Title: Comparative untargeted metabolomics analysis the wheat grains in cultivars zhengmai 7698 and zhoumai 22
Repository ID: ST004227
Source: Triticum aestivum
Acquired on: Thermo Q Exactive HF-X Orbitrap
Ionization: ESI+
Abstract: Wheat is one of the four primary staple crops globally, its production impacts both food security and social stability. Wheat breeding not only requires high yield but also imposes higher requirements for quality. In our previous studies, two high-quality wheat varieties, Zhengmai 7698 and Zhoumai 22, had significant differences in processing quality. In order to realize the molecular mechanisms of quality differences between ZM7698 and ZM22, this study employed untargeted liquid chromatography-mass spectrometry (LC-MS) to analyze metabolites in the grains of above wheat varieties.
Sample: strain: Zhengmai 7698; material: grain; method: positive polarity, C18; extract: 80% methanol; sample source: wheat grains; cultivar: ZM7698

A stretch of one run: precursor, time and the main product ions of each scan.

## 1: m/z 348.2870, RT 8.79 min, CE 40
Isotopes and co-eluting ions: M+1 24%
82.945	1
90.977	1
95.086	1
136.061	1
300.942	2
300.986	2
302.216	1
316.196	2
317.179	2
320.227	2
333.863	1
334.205	3
335.190	1
348.287	100

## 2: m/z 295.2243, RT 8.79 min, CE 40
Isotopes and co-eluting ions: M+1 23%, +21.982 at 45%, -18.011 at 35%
81.070	4
84.960	4
90.977	100
158.964	54
217.100	15
226.952	23
278.220	4
295.224	79

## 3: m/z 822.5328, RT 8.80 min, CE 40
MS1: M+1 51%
71.074	17
86.097	93
131.021	9
162.956	88
215.190	66
215.217	52
300.954	31
639.477	13
763.466	100

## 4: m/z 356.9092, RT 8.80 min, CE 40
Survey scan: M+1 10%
69.071	4
73.047	16
84.960	5
90.977	100
91.058	16
107.053	6
215.871	15
220.935	53
287.006	9
288.922	70
296.188	5
300.973	4
311.190	6
324.188	8

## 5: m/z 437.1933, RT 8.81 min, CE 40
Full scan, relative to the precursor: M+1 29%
56.965	2
90.977	1
110.975	1
261.174	1
300.951	4
317.179	17
335.190	3
391.216	3
405.192	1
437.192	100

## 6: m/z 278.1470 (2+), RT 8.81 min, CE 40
67.055	53
81.070	86
93.070	27
95.086	90
107.086	25
109.102	58
121.101	28
123.117	33
135.117	25
149.133	21
163.148	22
243.211	44
261.221	100
278.146	39

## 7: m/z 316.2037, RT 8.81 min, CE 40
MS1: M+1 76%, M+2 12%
56.966	33
62.982	53
96.984	16
109.992	27
110.976	8
114.994	8
126.064	6
128.002	26
184.065	9
214.209	100
226.112	6
238.112	12
300.948	21
302.057	10

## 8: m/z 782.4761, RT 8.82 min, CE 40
86.097	26
125.000	17
146.982	8
184.073	100

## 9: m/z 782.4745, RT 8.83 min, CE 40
86.097	26
125.000	18
146.982	7
184.073	100

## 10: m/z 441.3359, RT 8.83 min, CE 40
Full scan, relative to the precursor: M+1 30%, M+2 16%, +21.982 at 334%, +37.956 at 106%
67.055	42
69.070	37
79.055	24
81.071	100
95.086	94
105.070	24
107.086	33
109.101	93
121.101	26
123.117	30
133.101	26
137.132	33
214.258	43
423.324	31

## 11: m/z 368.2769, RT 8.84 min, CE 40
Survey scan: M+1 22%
90.977	3
218.112	2
300.230	8
301.233	1
337.206	2
355.217	3
368.277	100

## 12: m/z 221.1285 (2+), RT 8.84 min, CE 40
58.066	21
90.977	57
213.822	4
221.129	100

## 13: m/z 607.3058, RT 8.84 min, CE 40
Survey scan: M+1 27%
90.954	8
97.109	8
228.209	8
300.940	16
300.982	29
539.319	100
540.319	9
556.585	10
561.305	9

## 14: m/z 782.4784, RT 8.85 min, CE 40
86.097	24
125.000	17
146.982	6
184.073	100

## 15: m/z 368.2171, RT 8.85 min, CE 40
90.977	38
300.191	5
300.230	100
300.954	13
300.992	6
301.233	10
337.204	13
355.217	16

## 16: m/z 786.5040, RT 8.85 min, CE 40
60.082	5
86.097	22
87.100	4
125.000	20
184.073	100
185.077	25
186.078	10

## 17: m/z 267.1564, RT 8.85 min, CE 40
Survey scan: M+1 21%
55.055	2
62.982	1
67.055	1
69.070	3
81.070	2
83.085	2
95.086	2
104.107	2
109.102	2
136.062	2
184.074	2
232.214	2
250.228	3
267.156	100

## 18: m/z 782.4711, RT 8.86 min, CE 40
86.097	24
125.000	18
146.982	5
184.073	100

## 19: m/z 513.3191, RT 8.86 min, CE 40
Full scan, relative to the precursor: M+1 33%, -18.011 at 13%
57.033	2
57.037	2
81.070	1
86.097	1
90.977	1
104.107	2
120.966	1
184.074	1
300.974	1
457.232	2
467.803	1
481.323	1
495.309	2
513.317	100

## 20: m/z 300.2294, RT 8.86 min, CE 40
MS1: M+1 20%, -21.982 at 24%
300.230	100

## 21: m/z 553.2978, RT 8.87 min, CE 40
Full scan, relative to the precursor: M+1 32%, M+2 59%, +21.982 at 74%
63.095	1
90.978	1
213.792	10
213.818	4
285.258	1
300.963	4
377.268	2
419.185	1
553.302	100

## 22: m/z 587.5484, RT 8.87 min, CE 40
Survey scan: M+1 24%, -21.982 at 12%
64.978	2
66.906	1
86.097	1
90.977	2
97.101	1
104.108	2
135.155	1
164.930	3
184.074	1
300.942	2
300.982	2
385.078	1
530.289	1
587.551	100

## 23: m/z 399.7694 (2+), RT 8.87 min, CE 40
56.966	23
86.097	60
97.065	65
109.065	72
125.000	21
163.016	21
214.415	39
313.206	17
319.193	16
321.210	61
339.221	100
340.225	17
478.329	85
479.332	34

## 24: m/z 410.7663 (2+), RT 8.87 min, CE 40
81.071	6
86.097	43
125.000	16
163.016	16
319.194	100
320.198	13
321.210	12
337.205	70
338.208	9
339.221	18
351.220	7
502.329	66
503.333	14
504.344	18

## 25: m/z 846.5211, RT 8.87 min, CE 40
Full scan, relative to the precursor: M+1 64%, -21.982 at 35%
86.097	63
146.982	49
184.075	57
300.951	52
405.069	16
523.028	19
524.164	17
644.501	17
719.456	29
778.537	100
782.874	17

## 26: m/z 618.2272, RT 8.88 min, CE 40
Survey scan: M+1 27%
58.075	10
58.955	9
169.031	12
264.246	13
300.966	100
421.839	12
618.230	69

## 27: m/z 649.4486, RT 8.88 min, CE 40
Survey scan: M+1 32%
107.042	2
127.121	1
217.205	2
268.281	2
300.970	9
409.050	2
514.045	2
649.450	100

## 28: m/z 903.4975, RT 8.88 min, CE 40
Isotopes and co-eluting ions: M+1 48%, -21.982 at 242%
124.938	8
268.981	7
286.991	100
300.974	9
461.204	9
903.495	44

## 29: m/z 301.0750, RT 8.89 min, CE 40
216.070	62
216.109	100

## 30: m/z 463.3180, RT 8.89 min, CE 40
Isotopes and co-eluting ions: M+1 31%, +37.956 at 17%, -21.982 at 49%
64.978	1
81.070	1
86.097	1
128.955	1
225.044	1
299.063	1
300.263	1
300.974	2
387.011	1
402.212	1
420.222	3
463.321	100

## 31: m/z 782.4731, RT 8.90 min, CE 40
86.097	22
125.000	18
184.073	100

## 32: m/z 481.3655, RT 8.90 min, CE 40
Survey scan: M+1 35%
60.082	2
86.097	10
90.977	3
125.000	9
146.982	4
184.073	54
300.948	8
300.989	3
345.238	3
421.270	3
463.313	3
481.372	100

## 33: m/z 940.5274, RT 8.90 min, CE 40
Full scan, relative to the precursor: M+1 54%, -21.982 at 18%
67.055	33
85.029	32
146.982	80
300.961	88
321.368	27
537.711	30
684.346	35
804.548	100

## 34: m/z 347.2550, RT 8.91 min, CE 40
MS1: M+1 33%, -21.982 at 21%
56.965	3
80.948	6
137.018	5
170.021	4
185.045	4
213.943	31
273.181	14
300.966	8
301.220	6
316.194	14
319.231	28
320.227	7
334.205	18
347.258	100

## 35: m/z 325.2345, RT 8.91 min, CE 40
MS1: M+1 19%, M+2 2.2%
300.966	3
325.235	100

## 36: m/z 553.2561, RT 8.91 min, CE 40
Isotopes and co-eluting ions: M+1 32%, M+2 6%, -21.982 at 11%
300.939	1
300.983	2
377.265	2
419.183	4
419.278	1
473.339	1
553.260	100

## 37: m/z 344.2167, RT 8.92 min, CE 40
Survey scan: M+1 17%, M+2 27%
90.977	100
276.230	39
277.234	5
300.941	6
300.985	7
344.220	9

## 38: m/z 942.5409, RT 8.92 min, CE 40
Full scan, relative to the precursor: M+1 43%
86.097	31
146.982	30
148.831	15
217.926	100
230.086	14
300.965	29
806.566	81

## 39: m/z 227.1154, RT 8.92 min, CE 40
90.977	100
158.964	18

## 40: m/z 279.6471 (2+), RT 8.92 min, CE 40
67.055	44
81.070	62
95.086	62
96.089	33
109.102	31
129.525	41
157.538	30
184.074	39
240.100	55
244.214	42
262.225	86
279.647	100
319.194	49
337.205	35

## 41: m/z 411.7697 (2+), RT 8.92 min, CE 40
86.097	67
125.000	23
163.016	25
184.074	10
319.194	100
320.198	35
321.210	36
337.205	71
338.208	23
339.221	53
502.329	58
503.333	35
504.344	51
505.348	12

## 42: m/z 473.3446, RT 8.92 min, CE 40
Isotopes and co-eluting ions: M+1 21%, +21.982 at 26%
64.978	3
90.977	2
136.931	4
154.942	4
172.953	2
200.952	3
210.968	2
220.935	2
228.979	2
300.943	1
319.194	2
337.206	2
455.187	4
473.345	100

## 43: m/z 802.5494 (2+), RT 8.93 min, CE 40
125.000	21
146.982	17
163.016	25
184.074	14
215.032	50
319.194	15
337.204	12
502.330	66
503.330	18
504.346	22
662.428	18
743.463	12
802.542	100
1102.773	14

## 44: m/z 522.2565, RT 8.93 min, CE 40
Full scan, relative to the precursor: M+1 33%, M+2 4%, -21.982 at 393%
62.982	8
86.097	14
124.938	37
125.000	11
167.980	40
184.073	55
185.077	22
185.990	6
186.078	15
461.204	100
462.207	5
522.257	90

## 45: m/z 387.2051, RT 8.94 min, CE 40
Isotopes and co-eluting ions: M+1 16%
56.966	20
112.991	6
131.002	5
213.770	4
267.163	20
285.174	100
286.177	7
299.189	6
303.184	45
341.200	22
359.210	4
387.205	31

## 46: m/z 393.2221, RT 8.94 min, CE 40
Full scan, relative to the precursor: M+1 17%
81.070	5
90.977	60
109.101	4
277.197	6
300.970	6
325.235	100
326.239	10

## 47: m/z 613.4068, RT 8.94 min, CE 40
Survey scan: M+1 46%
69.071	1
213.771	2
213.800	1
213.938	1
258.996	1
276.154	1
300.974	3
332.227	1
524.249	1
613.407	100

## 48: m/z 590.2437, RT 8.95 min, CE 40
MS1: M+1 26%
62.983	6
104.107	5
124.938	23
167.980	30
185.991	5
461.204	86
522.257	100

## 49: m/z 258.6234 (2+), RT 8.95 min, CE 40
59.032	29
73.048	26
75.027	20
91.058	28
136.931	54
154.942	54
172.952	29
210.968	31
245.230	52
319.195	32
337.205	23
455.187	45
473.198	100
474.201	23

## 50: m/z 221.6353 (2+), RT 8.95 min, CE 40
58.066	93
81.070	4
90.977	100
96.082	7
138.092	10
148.076	5
160.076	5
162.128	4
187.149	5
205.159	4
300.954	8

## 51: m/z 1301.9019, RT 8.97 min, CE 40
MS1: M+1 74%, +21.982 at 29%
98.985	4
125.000	20
184.073	100
520.340	11
782.569	20
1301.906	6

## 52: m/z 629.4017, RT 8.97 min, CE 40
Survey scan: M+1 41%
69.930	3
69.935	2
217.921	4
417.226	6
485.287	2
499.299	3
569.345	54
570.346	4
629.401	100

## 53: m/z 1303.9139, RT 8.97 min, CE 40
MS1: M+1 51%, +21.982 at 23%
98.985	4
125.000	19
146.982	5
184.074	100
185.077	4
520.340	11
745.477	5
784.584	18
804.551	16
1303.912	10

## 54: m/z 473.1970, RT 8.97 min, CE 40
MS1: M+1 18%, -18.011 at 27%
118.921	8
136.931	60
154.942	59
172.952	33
190.963	5
192.958	8
210.968	26
213.840	9
228.979	20
319.194	30
337.205	21
399.161	5
455.187	44
473.198	100

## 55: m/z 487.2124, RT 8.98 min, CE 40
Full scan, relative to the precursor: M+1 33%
90.977	4
118.921	5
136.931	50
154.942	47
172.952	28
190.963	4
192.958	11
210.968	31
228.979	22
319.194	20
337.205	14
455.187	52
473.197	100
474.200	6

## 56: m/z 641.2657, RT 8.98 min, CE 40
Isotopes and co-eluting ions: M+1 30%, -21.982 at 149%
124.938	10
142.948	5
286.990	100
305.002	5
461.204	6
641.268	47

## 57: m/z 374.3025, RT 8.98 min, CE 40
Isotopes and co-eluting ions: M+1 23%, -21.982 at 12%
300.945	1
300.989	1
342.195	1
360.028	1
374.303	100

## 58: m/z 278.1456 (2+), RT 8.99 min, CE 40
67.055	66
81.070	89
93.070	24
95.086	83
107.086	21
109.102	54
121.101	26
123.117	33
131.002	36
135.117	22
213.740	23
243.211	44
261.221	93
278.146	100

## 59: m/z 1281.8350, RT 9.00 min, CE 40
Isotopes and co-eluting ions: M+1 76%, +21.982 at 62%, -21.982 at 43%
146.982	47
184.074	70
185.077	9
300.951	32
461.205	11
501.536	9
520.348	10
621.492	17
745.471	22
782.562	32
800.823	11
804.551	100
1161.156	11

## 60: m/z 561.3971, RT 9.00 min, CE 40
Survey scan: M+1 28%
90.977	6
104.993	10
116.992	3
137.019	4
220.935	3
259.079	38
281.061	11
288.922	7
299.072	38
300.953	3
319.194	4
325.211	11
474.202	4
561.396	100

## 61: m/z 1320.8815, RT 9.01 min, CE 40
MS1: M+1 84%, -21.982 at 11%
95.086	8
146.982	24
214.251	99
300.962	28
405.309	6
562.003	7
621.491	11
649.361	7
745.473	28
804.550	100
805.556	10
807.556	9

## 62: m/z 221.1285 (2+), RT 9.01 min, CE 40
58.066	21
90.977	35
96.081	2
138.091	2
148.076	2
221.129	100
300.968	1

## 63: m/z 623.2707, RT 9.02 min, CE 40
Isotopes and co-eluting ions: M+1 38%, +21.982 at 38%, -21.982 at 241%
138.968	23
170.995	7
180.979	17
192.979	11
206.994	26
315.036	75
333.047	9
359.187	7
401.198	100
402.204	8
413.197	11
577.266	90
578.270	8
623.264	17

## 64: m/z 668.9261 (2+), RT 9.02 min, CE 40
98.976	26
112.991	19
125.000	28
131.002	16
158.996	27
163.016	17
184.074	55
300.964	18
319.194	58
337.205	36
502.329	70
528.808	22
555.283	33
668.927	100

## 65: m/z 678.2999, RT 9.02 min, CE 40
185.043	4
347.095	5
515.319	28
516.323	100

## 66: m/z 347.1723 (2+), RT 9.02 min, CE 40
57.071	8
71.086	5
98.976	4
131.002	15
147.031	10
149.012	11
156.036	7
158.996	4
191.023	5
219.052	4
266.146	12
293.054	9
334.204	4
347.172	100

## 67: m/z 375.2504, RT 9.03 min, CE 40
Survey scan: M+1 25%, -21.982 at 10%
300.957	3
375.252	100

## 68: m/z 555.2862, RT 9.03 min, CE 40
56.966	10
98.976	46
112.991	31
116.986	10
131.002	23
158.997	32
177.007	14
199.028	8
275.044	25
293.054	34
319.195	45
337.205	31
379.215	14
555.290	100

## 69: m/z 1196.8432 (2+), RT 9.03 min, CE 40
230.938	12
295.170	11
300.946	100
300.990	51
404.835	13
542.317	22
714.191	50
804.548	29
805.547	26
806.561	16
1196.849	20

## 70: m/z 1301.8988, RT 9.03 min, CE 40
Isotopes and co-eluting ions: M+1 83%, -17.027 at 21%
98.984	4
125.000	21
184.073	100
520.340	12
782.568	21
1301.900	8

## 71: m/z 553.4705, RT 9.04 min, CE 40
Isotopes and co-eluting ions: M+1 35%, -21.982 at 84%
124.938	14
198.974	100
216.985	5
276.229	7
300.230	18
461.203	5

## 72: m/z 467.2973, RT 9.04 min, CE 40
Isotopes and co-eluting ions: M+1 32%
51.920	2
51.923	2
51.926	1
51.928	1
64.978	2
84.960	1
194.936	1
232.926	2
250.936	1
262.921	2
300.945	2
300.989	1
330.908	1
467.293	100

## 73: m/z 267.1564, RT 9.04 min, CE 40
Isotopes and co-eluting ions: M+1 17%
57.071	1
67.054	1
81.070	2
83.086	1
93.070	1
95.086	1
104.107	2
109.101	2
136.062	2
184.076	1
200.052	1
267.156	100

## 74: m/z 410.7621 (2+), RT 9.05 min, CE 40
71.074	7
86.097	45
125.000	14
163.015	15
184.074	6
319.194	100
320.198	16
321.209	6
337.205	69
338.208	11
339.221	8
502.329	68
503.332	18
504.342	9

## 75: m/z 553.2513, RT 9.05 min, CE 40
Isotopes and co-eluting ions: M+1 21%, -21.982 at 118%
124.938	12
198.974	100
216.985	7
300.230	8
300.966	8
461.203	7
553.251	78

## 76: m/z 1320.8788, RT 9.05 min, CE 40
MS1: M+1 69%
138.082	8
146.981	22
155.842	7
203.853	7
214.844	100
223.211	7
300.974	26
489.790	8
531.979	9
745.475	24
804.551	82
807.565	9
836.467	8

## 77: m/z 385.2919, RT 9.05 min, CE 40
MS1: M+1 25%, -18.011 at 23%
130.050	1
136.931	1
149.046	1
154.942	1
167.055	1
181.070	2
294.229	1
299.063	1
300.950	1
321.208	1
322.224	2
340.233	1
371.246	1
385.293	100

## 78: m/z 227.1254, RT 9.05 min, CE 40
90.977	100
158.964	18
227.122	12

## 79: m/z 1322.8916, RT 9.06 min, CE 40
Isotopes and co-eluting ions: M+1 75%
146.981	69
174.931	11
218.090	42
218.117	55
300.965	23
542.322	29
745.477	19
747.472	18
804.548	51
805.539	17
806.564	100

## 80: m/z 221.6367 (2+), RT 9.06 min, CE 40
58.066	58
90.977	100
96.081	6
138.091	7
148.076	4
187.148	4
215.743	9

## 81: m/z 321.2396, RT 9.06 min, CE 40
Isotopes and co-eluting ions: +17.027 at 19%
56.965	10
81.070	5
84.960	4
184.889	4
261.115	6
279.078	3
292.212	12
294.228	24
300.960	17
308.187	4
310.219	4
312.237	23
319.189	3
321.239	100

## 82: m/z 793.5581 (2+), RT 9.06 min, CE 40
146.982	10
163.016	10
176.992	11
195.003	17
198.974	100
221.665	11
300.951	14
337.274	13
457.233	19
484.325	31
494.309	10
502.329	31
522.259	24
804.552	11

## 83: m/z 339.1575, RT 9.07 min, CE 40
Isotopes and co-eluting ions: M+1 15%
56.966	3
69.070	2
84.960	20
95.086	2
142.939	39
291.183	3
293.198	8
300.969	3
309.193	7
310.205	3
311.209	41
329.218	2
339.157	100

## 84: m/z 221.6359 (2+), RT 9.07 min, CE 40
58.066	56
90.977	100
96.081	5
138.091	8

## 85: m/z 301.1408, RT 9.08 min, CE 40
300.229	1
300.968	2
301.079	8
301.141	38
301.233	100

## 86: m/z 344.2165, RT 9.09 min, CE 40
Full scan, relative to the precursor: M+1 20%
90.977	100
213.937	22
213.964	23
276.230	36
300.956	12
344.222	18

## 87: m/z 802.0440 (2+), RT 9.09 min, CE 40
125.000	31
163.015	29
184.074	22
214.071	26
214.097	26
319.195	30
337.205	25
502.330	100
503.332	23
661.427	21
661.924	26
662.427	23
802.040	31
1100.762	27

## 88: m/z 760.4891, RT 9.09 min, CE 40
86.097	20
125.000	17
184.073	100

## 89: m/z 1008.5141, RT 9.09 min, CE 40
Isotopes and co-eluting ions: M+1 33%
70.073	15
86.097	36
146.983	38
181.009	21
300.932	36
300.990	56
369.257	21
410.286	24
616.809	21
682.411	19
745.469	24
804.552	100

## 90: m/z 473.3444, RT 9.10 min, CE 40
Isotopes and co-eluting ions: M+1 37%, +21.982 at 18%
64.978	5
90.977	2
136.931	5
154.942	5
172.952	3
200.953	5
210.969	3
213.970	3
213.996	6
228.978	2
300.957	2
319.193	3
455.186	5
473.345	100

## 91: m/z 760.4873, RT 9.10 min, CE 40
86.097	20
125.000	16
184.073	100
